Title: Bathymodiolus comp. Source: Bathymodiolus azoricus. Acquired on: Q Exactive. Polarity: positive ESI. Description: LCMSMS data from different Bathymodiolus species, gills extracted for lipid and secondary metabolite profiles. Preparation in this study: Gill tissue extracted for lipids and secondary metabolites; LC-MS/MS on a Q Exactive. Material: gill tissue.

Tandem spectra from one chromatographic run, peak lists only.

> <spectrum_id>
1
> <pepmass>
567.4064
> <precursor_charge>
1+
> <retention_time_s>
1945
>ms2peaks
[57.0706,5]
[71.0862,4]
[81.0706,3]
[83.0859,2]
[85.1017,4]
[95.0859,3]
[109.1014,2]
[279.2138,4]
[307.1361,2]
[309.1508,13]
[311.1650,11]
[315.2373,10]
[327.1609,14]
[328.1786,2]
[329.1771,77]
[330.1804,6]
[333.2483,100]
[334.2508,9]
[347.1876,62]
[348.1897,5]
[353.1809,7]
[365.1989,6]
//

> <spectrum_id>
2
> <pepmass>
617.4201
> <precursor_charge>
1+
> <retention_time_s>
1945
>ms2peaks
[57.0705,3]
[59.0499,16]
[89.0601,4]
[104.1073,5]
[117.0912,4]
[315.1306,3]
[317.1456,18]
[318.1486,4]
[319.1365,5]
[329.2313,5]
[335.1560,4]
[347.2437,4]
[355.1824,3]
[359.1640,9]
[360.1866,5]
[361.1820,100]
[362.1849,10]
[365.2528,4]
//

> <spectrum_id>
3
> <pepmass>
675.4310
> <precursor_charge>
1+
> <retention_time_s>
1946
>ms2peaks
[59.0500,11]
[89.0603,3]
[121.1013,3]
[175.1124,4]
[184.0735,5]
[239.0421,5]
[305.2471,13]
[317.1479,6]
[319.1426,4]
[351.1662,16]
[367.1618,5]
[369.1764,100]
[370.1797,9]
[661.3873,3]
//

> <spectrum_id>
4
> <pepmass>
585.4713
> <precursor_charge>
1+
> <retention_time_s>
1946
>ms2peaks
[57.0707,2]
[59.0499,3]
[71.0863,3]
[89.0603,6]
[95.0861,2]
[104.1072,3]
[279.2165,3]
[313.2033,5]
[314.2086,3]
[315.2375,8]
[329.1790,4]
[329.2320,100]
[330.2346,15]
[331.2166,3]
[332.2203,4]
[333.2484,79]
[334.2509,10]
[347.1926,3]
[347.2425,72]
[348.2456,13]
[365.2534,65]
[366.2557,11]
[383.2658,4]
[571.4775,9]
//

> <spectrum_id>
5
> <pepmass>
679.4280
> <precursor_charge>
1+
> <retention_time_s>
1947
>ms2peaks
[59.0499,3]
[67.0546,4]
[69.0706,2]
[71.0860,2]
[81.0705,3]
[89.0603,2]
[95.0860,5]
[109.1016,2]
[121.1013,2]
[175.1124,3]
[189.1643,6]
[203.0094,2]
[243.0381,5]
[305.2472,14]
[306.2521,5]
[351.2269,25]
[353.1630,3]
[354.1667,6]
[355.1618,18]
[371.1743,20]
[372.1763,32]
[373.1726,100]
[374.1788,7]
//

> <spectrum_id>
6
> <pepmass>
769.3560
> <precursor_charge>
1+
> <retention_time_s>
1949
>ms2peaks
[86.0970,4]
[104.1073,13]
[105.0701,3]
[121.1012,3]
[151.1833,3]
[175.1120,10]
[184.0732,10]
[189.1636,10]
[221.1547,4]
[239.0405,4]
[243.0390,3]
[303.2315,6]
[305.2478,23]
[351.1663,17]
[351.2273,12]
[353.1623,10]
[354.1656,4]
[355.1618,5]
[361.1816,10]
[367.1597,6]
[369.1776,100]
[370.1826,27]
[371.1740,69]
[372.1761,35]
[373.1727,77]
[374.1759,3]
[403.1015,3]
[751.2997,3]
//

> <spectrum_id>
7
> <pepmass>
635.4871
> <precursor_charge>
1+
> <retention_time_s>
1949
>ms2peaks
[59.0499,4]
[71.0862,2]
[89.0602,4]
[104.1074,6]
[184.0734,9]
[317.1459,9]
[329.2320,100]
[330.2344,15]
[347.2426,71]
[348.2452,9]
[365.2067,2]
[365.2533,60]
[366.2560,10]
[369.1760,4]
[383.2659,5]
//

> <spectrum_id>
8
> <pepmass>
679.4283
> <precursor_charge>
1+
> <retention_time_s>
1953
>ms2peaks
[67.0237,3]
[93.0703,3]
[95.0860,4]
[121.1013,3]
[133.1010,2]
[175.1122,4]
[189.1640,4]
[193.1228,3]
[243.0363,6]
[303.2314,4]
[305.2474,20]
[306.2513,4]
[351.2264,14]
[353.1628,4]
[354.1636,6]
[355.1623,18]
[371.1744,19]
[372.1759,34]
[373.1725,100]
[374.1763,8]
//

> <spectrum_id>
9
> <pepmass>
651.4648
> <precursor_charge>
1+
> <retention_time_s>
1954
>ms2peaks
[104.1073,2]
[345.2097,100]
[346.2131,10]
[363.2203,30]
[364.2232,3]
//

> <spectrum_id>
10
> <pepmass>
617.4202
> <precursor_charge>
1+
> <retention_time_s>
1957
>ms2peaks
[59.0499,11]
[66.8868,3]
[79.0547,2]
[104.1072,2]
[117.0910,2]
[317.1451,3]
[329.2321,4]
[347.2442,3]
[359.1658,8]
[360.1848,5]
[361.1822,100]
[362.1856,12]
[365.2534,4]
//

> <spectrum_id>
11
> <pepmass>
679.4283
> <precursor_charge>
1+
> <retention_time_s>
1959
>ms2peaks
[67.0144,4]
[81.0705,3]
[93.0704,3]
[95.0859,3]
[105.0702,2]
[121.1013,2]
[163.1484,2]
[175.1118,5]
[189.1639,6]
[193.1229,3]
[221.1534,3]
[235.1693,3]
[243.0355,5]
[261.0484,2]
[287.2377,3]
[303.2318,3]
[305.2471,17]
[306.2504,5]
[351.2271,11]
[353.1641,4]
[354.1650,6]
[355.1621,18]
[371.1741,19]
[372.1760,33]
[373.1724,100]
[374.1753,8]
//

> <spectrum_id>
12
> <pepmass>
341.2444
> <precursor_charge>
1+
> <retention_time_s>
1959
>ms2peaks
[57.0706,5]
[67.0548,3]
[69.0705,4]
[71.0862,3]
[81.0705,4]
[83.0862,4]
[85.1017,2]
[95.0859,5]
[97.1017,4]
[109.1015,3]
[121.1013,3]
[123.1170,2]
[135.1169,3]
[280.2269,2]
[295.1929,16]
[313.2047,100]
[314.2079,8]
[319.1251,8]
[321.1411,16]
[331.2152,79]
[332.2186,7]
[339.1530,3]
//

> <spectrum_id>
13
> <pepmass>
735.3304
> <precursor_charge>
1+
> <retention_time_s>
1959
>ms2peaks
[81.0703,3]
[95.0859,4]
[107.0858,5]
[121.1012,4]
[163.1487,7]
[171.1165,3]
[175.1115,8]
[189.1645,9]
[239.0409,9]
[241.0378,3]
[269.2262,3]
[303.2306,5]
[305.2469,29]
[306.2526,4]
[345.2103,10]
[351.1650,18]
[351.2278,21]
[352.1679,4]
[352.2315,8]
[353.1614,15]
[365.2528,4]
[367.1620,16]
[368.1637,3]
[369.1773,100]
[370.1803,25]
[371.1735,80]
[372.1758,11]
[373.1746,3]
//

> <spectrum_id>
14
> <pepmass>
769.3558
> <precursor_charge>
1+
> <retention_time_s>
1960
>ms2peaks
[81.0705,5]
[86.0968,5]
[104.0746,3]
[104.1071,13]
[175.1124,3]
[184.0736,4]
[189.1649,5]
[207.7757,3]
[269.2260,4]
[305.2466,28]
[306.2518,5]
[351.1669,14]
[351.2275,15]
[352.1699,5]
[352.2296,3]
[353.1623,5]
[354.1661,3]
[355.1620,16]
[361.1833,19]
[367.1662,12]
[369.1771,100]
[370.1813,23]
[371.1733,79]
[372.1760,39]
[373.1727,59]
[385.1839,5]
[467.3759,4]
[648.3906,3]
//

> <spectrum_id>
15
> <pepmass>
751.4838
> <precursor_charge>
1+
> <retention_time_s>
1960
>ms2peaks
[67.0551,3]
[81.0706,5]
[83.0862,3]
[95.0859,4]
[189.1642,3]
[204.0883,3]
[239.0416,5]
[299.1704,3]
[305.2465,12]
[345.2096,16]
[346.2141,2]
[351.1658,17]
[363.2204,4]
[367.1620,6]
[369.1765,100]
[370.1800,9]
[371.1925,67]
[372.1945,6]
[705.3298,3]
[723.3365,2]
[751.4837,4]
//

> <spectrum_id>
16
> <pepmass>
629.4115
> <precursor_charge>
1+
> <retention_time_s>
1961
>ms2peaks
[69.0705,2]
[81.0705,4]
[89.0604,2]
[95.0859,3]
[105.0702,3]
[109.1017,3]
[119.0855,2]
[121.1014,3]
[163.1479,4]
[175.1109,5]
[189.1635,4]
[193.1226,3]
[207.1381,3]
[221.1541,3]
[242.0411,3]
[243.0364,6]
[303.2317,3]
[305.2470,19]
[306.2520,4]
[345.2099,3]
[351.2267,8]
[353.1619,3]
[354.1657,6]
[355.1620,17]
[371.1730,15]
[372.1758,28]
[373.1724,100]
[374.1759,7]
//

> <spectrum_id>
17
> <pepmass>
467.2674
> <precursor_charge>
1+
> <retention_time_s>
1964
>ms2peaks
[57.0707,2]
[62.0608,3]
[69.0705,3]
[83.0860,2]
[97.1016,2]
[101.0601,12]
[347.2254,100]
[348.2288,10]
[365.2357,6]
//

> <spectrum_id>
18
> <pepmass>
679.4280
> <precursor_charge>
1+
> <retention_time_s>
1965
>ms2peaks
[67.0541,2]
[81.0695,3]
[93.0694,2]
[95.0859,3]
[121.1013,3]
[163.1468,2]
[175.1118,4]
[189.1639,4]
[193.1215,2]
[221.1532,3]
[242.0386,2]
[243.0357,6]
[269.2259,2]
[287.2367,3]
[303.2323,4]
[305.2474,18]
[306.2509,4]
[347.2258,6]
[348.2280,7]
[351.2266,11]
[353.1631,3]
[354.1651,5]
[355.1620,17]
[371.1737,17]
[372.1761,32]
[373.1727,100]
[374.1777,6]
//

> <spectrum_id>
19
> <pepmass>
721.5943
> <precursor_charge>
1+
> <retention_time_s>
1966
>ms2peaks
[66.9093,18]
[95.0857,2]
[339.1581,2]
[339.2867,47]
[357.2119,3]
[369.1747,8]
[405.2971,100]
[406.2979,7]
//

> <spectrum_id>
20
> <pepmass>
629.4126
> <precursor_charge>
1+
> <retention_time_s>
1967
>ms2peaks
[59.0499,4]
[69.0704,3]
[81.0704,4]
[89.0601,4]
[93.0704,3]
[95.0860,5]
[101.0600,3]
[104.1074,3]
[109.1017,3]
[121.1013,3]
[175.1118,5]
[189.1642,5]
[193.1226,3]
[221.1541,4]
[243.0366,6]
[301.1410,4]
[303.2324,3]
[305.2469,20]
[306.2505,5]
[345.2093,7]
[351.2270,11]
[353.1626,3]
[354.1642,6]
[355.1616,19]
[371.1731,16]
[372.1758,28]
[373.1725,100]
[374.1769,9]
//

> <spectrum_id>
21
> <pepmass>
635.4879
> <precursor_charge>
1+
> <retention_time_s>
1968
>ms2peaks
[71.0861,2]
[104.1074,7]
[138.9732,15]
[184.0737,8]
[309.2052,4]
[317.1457,11]
[329.2321,100]
[330.2353,10]
[347.2429,64]
[348.2443,8]
[355.1837,5]
[365.2535,51]
[366.2548,7]
[379.2178,17]
[397.2293,30]
[411.2095,12]
//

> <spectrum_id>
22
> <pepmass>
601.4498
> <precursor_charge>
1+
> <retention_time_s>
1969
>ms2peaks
[59.0500,3]
[67.0454,3]
[89.0601,2]
[101.0601,4]
[345.2098,100]
[346.2128,9]
[363.2204,30]
[364.2227,3]
[369.1780,3]
[371.1928,22]
[372.1959,3]
[373.1894,19]
[374.1925,4]
[543.1458,2]
//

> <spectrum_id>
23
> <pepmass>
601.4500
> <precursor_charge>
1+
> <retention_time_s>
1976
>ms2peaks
[59.0499,5]
[66.9185,3]
[101.0603,3]
[104.1074,3]
[184.0738,2]
[345.2098,100]
[346.2134,8]
[363.2206,28]
[364.2239,2]
[371.1928,11]
[373.1893,11]
//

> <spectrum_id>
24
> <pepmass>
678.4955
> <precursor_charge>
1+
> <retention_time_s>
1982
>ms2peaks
[89.0601,2]
[104.1072,3]
[136.0618,100]
[305.2469,5]
[347.2237,3]
[353.1652,3]
[371.1736,21]
[372.1761,14]
[373.1736,8]
[678.4900,4]
//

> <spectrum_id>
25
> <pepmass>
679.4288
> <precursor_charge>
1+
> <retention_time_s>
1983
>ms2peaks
[104.1072,3]
[136.0618,100]
[137.0665,5]
[203.0074,4]
[305.2485,4]
[355.1611,4]
[371.1738,4]
[372.1768,7]
[373.1732,25]
[374.1766,2]
//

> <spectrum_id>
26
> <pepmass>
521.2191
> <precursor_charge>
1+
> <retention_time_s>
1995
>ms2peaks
[57.0705,4]
[59.0499,3]
[69.0705,3]
[83.0860,3]
[86.0967,4]
[89.0601,3]
[90.9770,6]
[95.0860,4]
[104.1073,27]
[167.0554,8]
[172.9525,7]
[184.0731,21]
[210.9670,3]
[228.9787,18]
[246.9894,7]
[299.0617,8]
[301.0605,10]
[311.1893,18]
[317.1464,3]
[366.7782,4]
[391.1561,3]
[429.1713,13]
[441.3544,12]
[447.1815,100]
[448.1841,14]
[465.1936,23]
[475.2555,4]
[521.2117,3]
//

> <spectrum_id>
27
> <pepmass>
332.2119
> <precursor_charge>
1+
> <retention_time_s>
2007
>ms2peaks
[57.0707,2]
[98.9846,25]
[174.9396,2]
[176.9888,2]
[180.8637,3]
[241.8674,2]
[242.8641,5]
[258.8772,4]
[259.8775,11]
[260.8748,33]
[268.2634,8]
[269.2667,18]
[270.2698,65]
[271.2731,6]
[285.8571,3]
[286.8537,11]
[302.8669,3]
[303.8674,13]
[304.8645,38]
[332.2121,100]
//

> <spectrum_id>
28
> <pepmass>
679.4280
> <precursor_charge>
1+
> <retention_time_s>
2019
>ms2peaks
[104.1074,2]
[136.0618,100]
[137.0654,5]
[184.0735,3]
[305.2461,11]
[306.2523,2]
[355.1628,8]
[371.1740,8]
[372.1767,18]
[373.1725,58]
[373.2175,2]
[374.1761,2]
//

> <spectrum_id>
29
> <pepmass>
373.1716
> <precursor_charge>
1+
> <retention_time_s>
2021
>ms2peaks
[57.0708,23]
[66.9313,20]
[67.0550,27]
[69.0707,23]
[71.0862,18]
[81.0704,36]
[83.0860,22]
[93.0704,40]
[95.0860,35]
[105.0702,36]
[107.0858,23]
[109.1013,22]
[119.0857,32]
[121.1013,35]
[131.0856,18]
[133.1013,28]
[147.0804,22]
[147.1166,24]
[161.0962,22]
[165.0916,18]
[175.1118,32]
[193.1227,24]
[207.1375,21]
[287.2368,26]
[303.2321,18]
[305.2474,47]
[355.1617,30]
[373.1732,100]
//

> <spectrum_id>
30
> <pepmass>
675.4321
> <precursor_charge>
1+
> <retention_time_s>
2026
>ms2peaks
[59.0499,21]
[67.0551,2]
[81.0706,3]
[89.0602,2]
[95.0859,3]
[117.0913,5]
[121.1017,2]
[139.0155,3]
[175.1124,2]
[184.0733,5]
[193.1216,2]
[207.1385,3]
[287.2371,5]
[305.2471,14]
[339.2198,2]
[347.1729,3]
[351.1657,12]
[367.1603,5]
[369.1768,100]
[370.1806,10]
//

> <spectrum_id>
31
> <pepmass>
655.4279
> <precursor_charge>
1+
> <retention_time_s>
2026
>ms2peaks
[67.0549,4]
[81.0703,4]
[83.0860,3]
[93.0702,3]
[97.1015,3]
[105.0702,4]
[107.0857,4]
[161.0965,3]
[165.0911,3]
[175.1119,4]
[179.1068,3]
[203.1796,3]
[207.1375,5]
[217.0203,3]
[287.2371,5]
[305.2473,22]
[306.2485,6]
[349.1717,7]
[354.1638,6]
[355.1612,14]
[362.8637,6]
[371.1735,17]
[372.1758,35]
[373.1726,100]
[374.1777,6]
[515.0529,7]
//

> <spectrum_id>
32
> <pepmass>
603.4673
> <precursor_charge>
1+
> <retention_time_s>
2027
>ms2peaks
[83.0860,2]
[97.1014,3]
[279.2312,2]
[321.2090,34]
[322.2129,3]
[339.2202,100]
[340.2238,9]
[344.1646,2]
[345.1540,10]
[346.1769,3]
[347.1736,31]
[348.1748,5]
[349.1723,4]
[357.2307,16]
[365.1836,5]
//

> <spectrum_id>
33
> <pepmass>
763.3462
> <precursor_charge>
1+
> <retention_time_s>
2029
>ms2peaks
[55.0550,3]
[67.0551,3]
[69.0705,4]
[83.0862,4]
[104.1073,5]
[165.8154,4]
[184.0737,17]
[208.8567,4]
[287.2363,6]
[303.2314,5]
[305.2468,29]
[306.2526,7]
[343.1601,5]
[345.1750,16]
[347.1726,21]
[349.1742,8]
[351.1659,17]
[353.1637,6]
[355.1614,15]
[367.1570,5]
[369.1770,100]
[370.1801,19]
[371.1744,69]
[372.1751,30]
[373.1725,69]
[374.1757,5]
[466.9766,5]
[763.3428,16]
//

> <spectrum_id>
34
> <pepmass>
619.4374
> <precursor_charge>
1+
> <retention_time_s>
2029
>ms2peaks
[59.0499,7]
[323.2434,6]
[335.1655,11]
[336.1829,4]
[337.1822,100]
[338.1843,8]
[341.2535,13]
[345.1752,4]
[347.1738,3]
[353.1777,4]
[355.1928,40]
[356.1954,4]
[519.3165,4]
//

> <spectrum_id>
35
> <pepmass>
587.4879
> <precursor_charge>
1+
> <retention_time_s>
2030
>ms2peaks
[59.0499,3]
[305.2295,11]
[323.2428,47]
[324.2443,6]
[341.2535,100]
[342.2555,12]
[343.1605,3]
[345.1753,3]
[347.1613,3]
[349.1711,2]
[359.2637,24]
[360.2683,3]
[379.1821,3]
//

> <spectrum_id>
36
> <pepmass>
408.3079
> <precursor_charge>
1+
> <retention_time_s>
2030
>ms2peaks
[80.0500,3]
[81.0190,100]
[94.0267,33]
[95.0347,4]
[101.0601,7]
[108.0424,10]
[122.0579,6]
[136.0734,10]
[137.0816,4]
[150.0888,11]
[164.1044,13]
[178.1203,15]
[179.1277,3]
[192.1360,7]
[206.1515,13]
[221.1747,7]
[248.1628,5]
[250.1775,55]
[251.1818,3]
[266.1722,6]
//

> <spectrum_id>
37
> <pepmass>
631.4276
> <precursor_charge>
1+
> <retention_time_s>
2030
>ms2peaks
[69.0704,5]
[81.0704,2]
[83.0861,4]
[95.0858,2]
[97.1014,5]
[109.1014,2]
[111.1171,4]
[245.2262,3]
[263.2366,5]
[279.2318,4]
[345.1572,4]
[346.1586,8]
[347.1557,26]
[348.1760,27]
[349.1722,100]
[350.1752,7]
[365.1777,4]
[366.1858,4]
[367.1825,15]
//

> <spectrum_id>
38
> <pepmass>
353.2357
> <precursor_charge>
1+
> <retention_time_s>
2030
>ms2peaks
[57.0707,3]
[69.0705,3]
[71.0861,2]
[81.0704,3]
[83.0860,3]
[95.0859,4]
[97.1016,3]
[101.0601,2]
[109.1014,3]
[135.1169,2]
[139.0154,2]
[205.9550,2]
[217.1949,2]
[274.9789,2]
[291.2486,2]
[317.1255,7]
[319.1424,14]
[321.2092,33]
[322.2121,3]
[337.1524,3]
[339.2202,100]
[340.2236,8]
//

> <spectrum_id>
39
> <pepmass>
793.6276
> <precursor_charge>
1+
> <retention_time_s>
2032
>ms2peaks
[75.8854,4]
[81.0191,100]
[86.0966,5]
[94.0267,31]
[104.1074,5]
[113.8618,3]
[136.0731,7]
[150.0893,7]
[164.1046,16]
[178.1204,7]
[184.0742,6]
[192.1369,4]
[206.1518,16]
[221.1745,39]
[248.1626,5]
[250.1780,88]
[266.1734,7]
[347.1680,5]
[389.2333,4]
[581.6117,4]
[713.3448,5]
//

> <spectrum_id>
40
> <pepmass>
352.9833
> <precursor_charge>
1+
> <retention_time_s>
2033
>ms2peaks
[57.0706,4]
[69.0705,2]
[71.0863,2]
[81.0703,3]
[83.0860,2]
[95.0859,3]
[97.1016,2]
[101.0599,2]
[109.1014,2]
[135.1167,2]
[291.2483,3]
[317.1256,6]
[319.1425,13]
[321.2090,31]
[337.1529,2]
[339.2203,100]
[340.2234,4]
[342.2546,2]
//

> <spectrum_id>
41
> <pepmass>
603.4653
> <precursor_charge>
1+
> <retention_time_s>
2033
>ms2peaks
[321.2091,32]
[322.2115,2]
[339.2202,100]
[340.2238,9]
[345.1544,3]
[347.1735,12]
[348.1769,2]
[357.2307,15]
//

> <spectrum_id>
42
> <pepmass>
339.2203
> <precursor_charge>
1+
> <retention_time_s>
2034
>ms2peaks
[57.0705,2]
[59.0498,1]
[67.0547,1]
[69.0705,1]
[97.1017,1]
[142.9385,1]
[167.0365,2]
[170.9944,2]
[171.0315,1]
[174.9900,7]
[181.0519,3]
[185.0108,7]
[189.0054,12]
[195.0682,3]
[199.0266,7]
[203.0211,7]
[213.0423,3]
[306.2347,3]
[307.2315,2]
[311.1892,3]
[319.1415,3]
[321.2089,31]
[322.2119,3]
[324.2454,13]
[325.2414,13]
[336.1699,4]
[337.1702,4]
[339.2204,100]
//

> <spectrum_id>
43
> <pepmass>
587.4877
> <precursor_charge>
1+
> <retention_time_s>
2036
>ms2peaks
[89.0600,2]
[305.2299,8]
[323.2426,50]
[324.2445,7]
[341.2534,100]
[342.2556,14]
[343.1605,2]
[359.2639,24]
[360.2668,4]
//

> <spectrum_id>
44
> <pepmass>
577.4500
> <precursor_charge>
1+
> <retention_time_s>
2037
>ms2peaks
[69.0707,2]
[104.1073,8]
[184.0733,31]
[185.0777,4]
[321.2093,31]
[322.2141,3]
[339.2205,100]
[340.2238,11]
[345.1772,4]
[347.1714,4]
[349.1707,3]
[357.2308,15]
[497.2831,5]
//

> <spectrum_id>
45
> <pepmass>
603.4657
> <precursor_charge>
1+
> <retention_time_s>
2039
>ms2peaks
[321.2093,34]
[322.2124,2]
[339.2205,100]
[340.2235,9]
[345.1601,4]
[347.1739,15]
[348.1762,3]
[349.1730,3]
[357.2310,16]
[365.1844,3]
//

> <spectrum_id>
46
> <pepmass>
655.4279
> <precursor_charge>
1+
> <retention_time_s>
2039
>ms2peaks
[57.0706,2]
[59.0499,4]
[66.8998,4]
[66.9036,5]
[69.0705,4]
[71.0861,2]
[93.0703,4]
[95.0859,4]
[105.0704,4]
[121.1014,4]
[133.1014,2]
[175.1120,2]
[207.1388,4]
[245.2266,2]
[269.2276,4]
[287.2366,7]
[305.2471,22]
[306.2511,7]
[327.2273,2]
[349.1735,4]
[354.1656,6]
[355.1620,15]
[362.8615,6]
[371.1743,21]
[372.1759,31]
[373.1725,100]
[374.1759,7]
[515.0548,6]
//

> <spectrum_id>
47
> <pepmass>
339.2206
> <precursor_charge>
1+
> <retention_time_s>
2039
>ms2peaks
[59.0496,1]
[67.0222,2]
[67.0262,3]
[97.1015,1]
[107.0856,1]
[145.0162,1]
[167.0370,1]
[170.9951,3]
[174.9901,9]
[181.0524,4]
[185.0111,5]
[189.0055,14]
[195.0683,1]
[199.0254,5]
[203.0210,7]
[253.0725,1]
[306.2355,4]
[307.2306,3]
[311.1886,3]
[319.1410,1]
[321.2092,30]
[322.2128,3]
[324.2452,18]
[325.2419,15]
[326.2462,1]
[336.1692,3]
[337.1709,4]
[339.2205,100]
//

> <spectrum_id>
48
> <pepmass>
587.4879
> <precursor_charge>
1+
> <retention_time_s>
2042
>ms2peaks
[59.0498,3]
[305.2304,10]
[323.2428,52]
[324.2466,6]
[341.2534,100]
[342.2558,11]
[343.1631,2]
[359.2639,23]
//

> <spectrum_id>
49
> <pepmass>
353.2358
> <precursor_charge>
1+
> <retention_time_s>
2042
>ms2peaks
[57.0707,3]
[69.0705,2]
[71.0863,3]
[81.0705,3]
[83.0861,2]
[84.9602,7]
[95.0858,2]
[97.1016,3]
[109.1017,2]
[205.9549,2]
[274.9796,2]
[291.2495,2]
[317.1259,4]
[319.1429,13]
[321.2091,29]
[322.2120,3]
[337.1544,2]
[339.2203,100]
[340.2240,7]
//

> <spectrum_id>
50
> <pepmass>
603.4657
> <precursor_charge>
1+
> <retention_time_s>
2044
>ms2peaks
[321.2091,32]
[322.2137,2]
[339.2203,100]
[340.2241,8]
[345.1604,4]
[347.1739,11]
[348.1768,2]
[349.1712,3]
[357.2307,17]
//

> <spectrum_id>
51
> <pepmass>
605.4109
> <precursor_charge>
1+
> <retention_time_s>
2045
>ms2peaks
[66.9302,3]
[66.9341,9]
[69.0704,3]
[81.0702,2]
[83.0858,5]
[97.1012,6]
[104.1071,2]
[111.1168,2]
[263.2360,3]
[321.2087,31]
[322.2122,30]
[323.2124,6]
[335.1658,3]
[337.1824,19]
[339.2202,100]
[340.2239,89]
[341.2206,14]
[345.1591,2]
[346.1603,7]
[347.1561,14]
[348.1770,12]
[349.1725,47]
[350.1753,8]
[355.1921,11]
[357.2312,18]
[358.2333,13]
[367.1848,12]
[525.3043,2]
//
